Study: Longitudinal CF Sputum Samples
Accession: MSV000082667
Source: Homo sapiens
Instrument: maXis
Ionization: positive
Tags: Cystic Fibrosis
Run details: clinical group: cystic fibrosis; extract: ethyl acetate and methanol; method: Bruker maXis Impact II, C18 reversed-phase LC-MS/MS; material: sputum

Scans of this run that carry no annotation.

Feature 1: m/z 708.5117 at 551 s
        mz   Relative
---------------------
  184.0712         46
  235.0996         11
  265.2493         12
  300.1448         13
  495.2641         58
  496.2691         25
  521.4118         14
  551.3310         90
  552.3320         32
  564.5459         13
  607.3954        100
  608.3954         32
  663.4551         78
  664.4514         50

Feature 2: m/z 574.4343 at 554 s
        mz   Relative
---------------------
  123.0343         10
  123.0754         15
  140.0647          9
  183.0598         16
  183.1152         10
  184.0742         12
  193.0686         10
  255.9448         11
  355.2881         10
  404.4394         12
  405.4226         12
  514.4726          9
  529.3611          9
  574.4376        100

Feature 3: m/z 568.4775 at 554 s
        mz   Relative
---------------------
   89.0574         10
  133.0820         32
  145.9959         14
  176.9891         55
  177.0897         11
  195.0032         14
  221.1304         16
  282.2733         10
  310.3062         44
  311.3143         18
  443.4084         17
  447.3822         10
  527.3452        100
  528.3439         27

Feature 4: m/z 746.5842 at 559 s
        mz   Relative
---------------------
  111.1092          2
  184.0701        100
  185.0747          6
  265.2522          5
  267.2734          3
  308.2921          4
  341.3082          2
  605.5493         52
  606.5532         20
  607.5576          4
  685.4426          2

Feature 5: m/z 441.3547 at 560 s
        mz   Relative
---------------------
  100.1090          7
  123.0384         10
  127.1047          7
  153.1324          8
  174.9851          8
  204.1879          8
  219.1402          7
  228.1669         12
  231.9580         11
  271.9796          9
  273.2517         10
  374.1789          9
  405.3723         10
  441.3562        100

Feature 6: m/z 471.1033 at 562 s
        mz   Relative
---------------------
   98.0877          7
  111.0368          6
  116.0447         15
  172.1104        100
  173.1133          8
  174.1076         10
  207.2073          6
  210.0683          7
  271.0593         10
  285.0201          7
  293.1401          8
  368.3412          7
  443.0896          9
  471.1102         30

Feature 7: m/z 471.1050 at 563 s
        mz   Relative
---------------------
   95.0809          6
  116.0486         64
  128.1398         19
  137.0903          5
  147.1119          5
  172.1122        100
  173.1211          5
  181.0771          7
  225.0821          5
  233.1521          5
  284.1954          7
  286.0357          5
  311.2923          5
  471.1074         27

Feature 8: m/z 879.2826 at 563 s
        mz   Relative
---------------------
  172.1123          2
  184.0707         24
  185.0778          3
  471.1054        100
  472.1081         25
  473.1035         52
  474.1056         11
  475.0999          5
  604.5421          2

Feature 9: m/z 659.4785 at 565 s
        mz   Relative
---------------------
  117.0882         15
  133.0808         26
  134.0859         10
  177.1070         26
  184.0707         70
  197.0803         11
  253.2876          8
  309.1890         12
  353.2179          9
  383.1612         10
  495.2672         59
  507.2794          8
  551.3297         98
  607.3889        100

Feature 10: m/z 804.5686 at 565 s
        mz   Relative
---------------------
   79.0472          5
  141.1028          8
  164.0117         12
  184.0702        100
  389.3013         11
  603.5179          6
  605.5521         11
  620.5381          6
  759.5392         18
  761.5557          8
  802.5227          9
  802.5695          7
  802.6549         11
  804.5718          7

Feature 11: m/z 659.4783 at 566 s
        mz   Relative
---------------------
   89.0550         19
  133.0820         17
  177.1101         22
  184.0715         22
  211.0927          8
  221.1353         14
  243.1532          8
  283.1747          9
  327.2118          9
  377.7943          8
  495.2659         19
  551.3326         52
  607.3900        100
  657.3742          9

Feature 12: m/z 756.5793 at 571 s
        mz   Relative
---------------------
  184.0699        100
  307.2974          5
  337.2796          4
  338.2794          5
  339.2860         14
  341.2955          4
  363.2888         14
  365.3102          4
  542.4816         10
  591.5765          5
  613.5447          5
  615.5692          4
  618.5817          5
  753.5532          5

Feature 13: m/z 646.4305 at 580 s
        mz   Relative
---------------------
  121.0952          8
  184.0533         10
  220.1326          7
  234.1473         10
  262.1402          8
  280.1535         38
  281.1555          9
  474.2826         24
  475.2840         11
  526.3832          8
  586.3994         17
  587.4158         14
  590.4032         12
  646.4283        100

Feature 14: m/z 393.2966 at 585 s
        mz   Relative
---------------------
  102.0605          4
  111.0377          3
  121.0219         11
  149.0196        100
  150.0217         18
  167.0281          8
  177.1550          3
  217.9041          3
  221.1147          3
  277.1434          4
  360.2413          4
  391.3016          3
  393.2968          9

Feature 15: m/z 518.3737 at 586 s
        mz   Relative
---------------------
  249.0659          8
  250.0686          5
  286.1587          3
  305.1277         27
  361.1937        100
  361.2949          3
  362.1976         17
  363.1953          6
  371.7458          3
  406.3299          3
  417.2540         31
  418.2552         15
  419.2669          3
  473.3296          7

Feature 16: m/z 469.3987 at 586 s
        mz   Relative
---------------------
  136.1069         56
  146.0890         16
  155.1003         19
  164.1033         24
  168.1018         10
  182.1126         36
  200.1252         18
  208.0935         10
  228.1228         28
  249.0650         32
  305.1316         74
  361.1898        100
  417.2526         26
  423.3730         11

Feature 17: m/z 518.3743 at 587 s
        mz   Relative
---------------------
  176.1474          4
  184.0726          6
  187.0902          4
  189.1656          4
  225.1456          4
  249.0681          5
  305.1320         19
  361.1464          4
  361.1916        100
  362.1928         22
  417.2544         29
  418.2617          6
  429.2858          5
  515.4426          4

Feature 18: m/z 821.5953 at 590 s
        mz   Relative
---------------------
  114.0648          8
  123.1105          6
  134.0887         10
  136.0856          8
  184.0708        100
  251.1230          6
  293.2112          5
  407.2470          6
  500.2369          5
  631.5685          9
  633.5405          6
  763.4341          6
  763.5649          8
  821.5994         44

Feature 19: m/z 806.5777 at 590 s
        mz   Relative
---------------------
  184.0681        100
  185.0702         13
  186.0649          8
  219.2075          9
  337.2755          7
  361.2768         14
  389.2936          8
  617.5533          7
  627.5277         12
  667.5929          8
  751.5118         10
  804.5560          8
  804.6370          8
  806.5662          7

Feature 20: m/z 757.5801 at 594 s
        mz   Relative
---------------------
  184.0708        100
  185.0723         15
  253.2756          4
  264.2738          6
  265.2541          4
  282.2721          3
  337.2693          9
  339.2876         17
  363.2869          6
  365.3047          8
  392.2906          4
  615.5650          6
  617.5861          4
  755.6136          3

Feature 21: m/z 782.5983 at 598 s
        mz   Relative
---------------------
  135.1100         14
  165.1649         16
  184.0706        100
  307.2977         28
  337.2698         42
  339.2880         16
  389.2437         15
  389.3036         81
  390.3008         13
  392.2827         43
  641.5864         24
  642.5904         13
  723.4847         12
  725.5234         18

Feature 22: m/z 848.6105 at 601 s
        mz   Relative
---------------------
  184.0710         44
  205.1161          9
  250.2487         85
  251.2512         10
  264.2684         26
  265.2768         10
  268.2577         11
  488.4888         17
  489.4762         18
  506.4910        100
  506.6065          8
  507.5003         38
  508.5052         10
  830.5884         17

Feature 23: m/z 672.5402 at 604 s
        mz   Relative
---------------------
  120.0885         10
  184.0699         63
  184.1575          8
  224.2385         12
  236.2367        100
  237.1060          8
  237.2370         23
  238.2426         13
  264.2640         90
  265.2698         32
  282.2782         21
  492.4723         34
  493.4744         10
  654.5281          8

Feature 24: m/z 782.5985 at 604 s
        mz   Relative
---------------------
  175.1267         11
  184.0701        100
  185.0728          9
  307.3012         10
  337.2743         37
  339.2861         17
  389.3048         58
  390.3076         20
  392.2820         15
  408.2396          9
  446.3287         11
  578.4714          8
  601.5182         14
  723.5334          9

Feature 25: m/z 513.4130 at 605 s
        mz   Relative
---------------------
  101.0694          6
  123.0369          8
  181.0870          9
  183.0594          9
  209.0735          9
  223.0905          6
  237.1080         11
  239.0975         10
  277.1855          9
  297.1610          6
  309.1759          8
  325.1551          6
  511.4433          6
  513.4105        100

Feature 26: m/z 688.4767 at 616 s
        mz   Relative
---------------------
   93.0664          7
  233.9776          7
  244.1396         11
  251.0903         12
  253.1024         10
  290.1370         12
  398.3321          7
  404.2082          7
  576.3571          7
  628.4468         14
  629.4611          8
  685.4287         14
  686.4480         15
  688.4758        100

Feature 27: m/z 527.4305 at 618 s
        mz   Relative
---------------------
  115.0461          6
  123.1120          7
  133.0953          5
  140.0632          5
  251.0739          7
  251.1190          6
  255.1227          6
  265.1797          7
  283.1141          5
  413.4038          6
  524.3947          7
  524.6192          4
  525.4236          8
  527.4272        100

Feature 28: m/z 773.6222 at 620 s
        mz   Relative
---------------------
   91.0492          5
  184.0694        100
  185.0765         18
  265.3283          5
  339.2903          5
  341.2890          5
  355.0657         10
  429.0823          5
  435.3525          5
  574.3411          5
  600.4681          5
  631.5634         12
  634.5716          7
  771.4843          6

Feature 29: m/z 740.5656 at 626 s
        mz   Relative
---------------------
  125.0600          2
  135.1131          1
  184.0703          3
  209.0773          2
  317.1196          2
  365.2982          1
  486.2452          1
  567.8628          2
  601.5615          1
  683.4822          2
  696.5038          1
  710.9543          2
  737.5129          3
  740.5643        100

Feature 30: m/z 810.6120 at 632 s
        mz   Relative
---------------------
  139.1390          8
  155.0128          6
  180.0486          8
  184.0732        100
  245.9937          5
  337.2772         15
  339.2943         18
  340.2899          7
  383.3840          6
  389.3028          6
  443.2183          6
  627.5381          9
  628.5383          9
  808.6160          7

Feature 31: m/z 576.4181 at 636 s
        mz   Relative
---------------------
  251.0517          7
  305.3217          7
  307.1126         36
  313.2815         10
  325.1816          6
  334.2997          8
  363.1688        100
  364.1747         28
  404.1446          7
  419.2355         66
  420.2402         10
  475.2885         17
  573.4943         21
  574.4854          7

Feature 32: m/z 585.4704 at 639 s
        mz   Relative
---------------------
   93.0630          9
  119.0810         11
  213.0142          8
  221.1541          8
  282.2787         17
  337.1224          7
  368.3558         24
  375.3230          7
  529.4597          7
  537.5496          8
  548.4913          7
  580.5419          8
  583.3884          9
  585.4750        100

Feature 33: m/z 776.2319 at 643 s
        mz   Relative
---------------------
  184.0729         31
  223.0605         35
  224.0610         19
  281.0477         13
  297.0791         12
  299.0637         33
  355.0695        100
  356.0675         24
  357.0664         28
  359.0288         36
  371.1001         35
  373.0805         15
  429.0887         19
  430.0889         12

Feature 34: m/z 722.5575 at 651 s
        mz   Relative
---------------------
  141.0445          4
  145.9963          4
  147.0084          5
  151.1424          4
  164.0086          6
  184.0695          7
  231.1259          5
  270.2363          4
  290.2884          5
  469.2660          4
  542.4856          5
  681.4811          5
  720.4664          4
  722.5526        100

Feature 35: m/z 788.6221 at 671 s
        mz   Relative
---------------------
  125.0954          3
  145.9942          3
  184.0718        100
  185.0763          7
  217.1563          3
  327.2196          4
  341.3084          3
  354.1590          3
  387.1995          3
  506.2860          3
  524.3594          3
  605.5610          7
  606.5513         11
  636.0457          5

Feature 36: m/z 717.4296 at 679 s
        mz   Relative
---------------------
  149.1291          5
  184.0669          6
  193.1547          9
  204.1139          5
  237.0835          6
  340.3067          6
  378.2587          5
  441.2155          8
  497.2804        100
  497.3400          5
  498.2894         28
  574.4109          5
  605.5513          7
  717.4342         29

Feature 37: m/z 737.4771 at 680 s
        mz   Relative
---------------------
  151.1104         12
  166.0949          7
  184.0754         17
  211.0965          8
  255.2060          7
  308.1316         11
  375.2083          7
  419.2318         12
  433.3670          7
  475.3546          8
  695.4927         10
  720.5386          8
  735.4956          9
  737.4726        100

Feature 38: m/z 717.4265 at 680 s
        mz   Relative
---------------------
  109.0965          5
  184.0725          8
  206.9765          5
  228.1446          5
  243.1362          5
  339.2914         10
  363.1804          6
  441.2087          6
  497.2817        100
  498.2866         30
  605.5492          5
  713.4679          6
  715.6260          6
  717.4190         43

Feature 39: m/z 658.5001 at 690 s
        mz   Relative
---------------------
  139.0757          9
  197.0726          8
  227.0893          9
  269.1386         10
  271.1223          8
  298.2137         11
  313.1547         10
  338.2240          8
  411.1882          7
  544.3622         11
  546.3947         25
  655.5051          7
  656.4866         30
  658.5022        100

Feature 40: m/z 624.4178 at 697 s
        mz   Relative
---------------------
  113.0945          8
  235.1216          8
  439.2022         27
  440.1989          9
  495.2670        100
  495.3316         13
  496.2701         37
  551.3281         90
  551.3716         17
  552.3327         16
  553.3318         10
  607.3859         35
  608.3884         13
  622.4089         11

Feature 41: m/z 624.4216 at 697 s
        mz   Relative
---------------------
  153.0847          7
  383.1386          9
  434.2556          7
  439.2043         51
  440.2061         14
  495.2668        100
  495.4038          7
  496.2718         35
  497.2869          7
  551.3264         70
  552.3351         27
  553.3342         13
  607.3945         24
  609.4031         10

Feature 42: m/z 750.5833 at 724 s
        mz   Relative
---------------------
  164.0030         13
  184.0731         12
  217.0804          5
  255.1219          5
  265.2523          5
  409.1696          5
  507.8466          8
  587.5657          7
  605.5441         11
  606.5548          9
  709.5026          5
  711.9711          5
  748.5212          9
  750.5852        100

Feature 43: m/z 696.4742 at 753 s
        mz   Relative
---------------------
  135.1119          8
  267.1165          9
  279.1172          7
  313.1639          7
  372.1704          7
  379.2098         13
  457.3248          7
  560.3784          8
  560.5002        100
  561.5096         23
  562.5012          8
  564.9971          8
  639.4678         10
  693.6049          7

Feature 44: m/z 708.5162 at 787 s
        mz   Relative
---------------------
  184.0704        100
  440.2020          4
  495.2637         19
  496.2764          6
  551.3272         26
  552.3263         10
  607.3903         35
  608.3920         12
  609.4093          7
  663.4522         31
  664.4580         17
  665.4559          4
  706.5328          5
  708.5208          5

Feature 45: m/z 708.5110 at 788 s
        mz   Relative
---------------------
  125.0000          2
  184.0711        100
  439.2013          3
  495.2649         21
  496.2747         11
  551.3297         44
  552.3309         10
  553.3363          5
  607.3914         28
  608.3967         16
  609.3954          2
  663.4512         32
  664.4500         14
  706.5524          5

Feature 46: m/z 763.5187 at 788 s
        mz   Relative
---------------------
   86.0917          7
  100.1099          7
  101.0653         89
  102.0757          6
  102.0958          6
  164.0036          8
  166.0515          5
  184.0703        100
  185.0753         11
  441.2168          5
  495.2943          5
  577.5463          6
  606.5532          6
  627.5393          5

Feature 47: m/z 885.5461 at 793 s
        mz   Relative
---------------------
  184.0706         42
  265.0061          5
  283.0172        100
  286.9880          5
  341.3060         16
  342.3084          5
  603.5405         10
  604.5441          8
  605.5366         14
  606.5493          5
  627.5353         25
  628.5381          7
  629.5356          6
  885.5497         26

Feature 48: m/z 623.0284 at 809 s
        mz   Relative
---------------------
  120.0710         13
  140.0787         12
  268.9958         11
  383.1132         12
  384.1905         11
  420.1719         12
  455.9793         12
  475.9859         14
  477.9918         31
  479.0157         11
  540.0032         67
  550.3286         16
  558.0093         23
  623.0349        100

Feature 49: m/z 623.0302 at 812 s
        mz   Relative
---------------------
  129.0979         16
  201.1595         16
  291.9334         21
  331.9694         18
  349.9648         15
  351.9625         18
  461.9099         18
  475.9955         24
  477.9880         43
  540.0021        100
  551.2133         24
  558.0248         38
  581.8837         15
  623.0297         85

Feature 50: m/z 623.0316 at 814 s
        mz   Relative
---------------------
  196.1454         13
  289.9505         20
  290.8815         17
  326.2151         14
  344.2041         14
  365.1710         14
  373.9719         13
  414.1675         14
  475.9863         28
  477.9818         61
  484.1064         15
  539.1741         14
  540.0078         55
  623.0302        100
